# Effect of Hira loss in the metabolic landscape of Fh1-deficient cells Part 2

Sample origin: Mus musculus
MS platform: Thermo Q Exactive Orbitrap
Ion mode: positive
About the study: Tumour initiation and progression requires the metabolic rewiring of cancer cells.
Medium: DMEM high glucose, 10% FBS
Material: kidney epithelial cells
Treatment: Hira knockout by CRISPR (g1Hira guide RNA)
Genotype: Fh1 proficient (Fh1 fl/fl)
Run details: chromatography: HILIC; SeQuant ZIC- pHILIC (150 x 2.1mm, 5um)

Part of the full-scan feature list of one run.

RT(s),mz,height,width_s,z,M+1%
1260,102.128,2.0e6,59,-,-
1260,79.021,1.4e6,108,-,-
1269,425.214,1.7e6,13,1,22
1270,403.232,8.8e6,13,1,23
1270,276.196,3.8e6,19,1,20
1274,288.253,2.2e6,13,1,17
1277,343.211,1.3e6,13,1,22
1287,171.113,4.8e6,9,-,-
1292,171.113,5.6e6,6,-,-
1302,171.113,5.0e6,13,-,-
1302,102.128,1.5e6,108,-,-
1317,171.113,5.0e6,27,-,-
1342,171.113,4.9e6,8,-,-
1343,146.165,1.7e6,6,-,-
1352,171.113,5.0e6,10,-,-
1377,171.113,5.0e6,41,-,-
1377,146.165,1.4e6,17,-,-
1386,146.165,1.3e6,9,-,-
1398,146.165,1.3e6,6,-,-
1402,171.113,5.0e6,31,-,-
1412,146.165,1.2e6,10,-,-
1416,102.128,1.2e6,46,-,-
1432,171.113,5.0e6,18,-,-
1450,171.113,4.9e6,9,-,-
1483,171.113,5.0e6,9,-,-
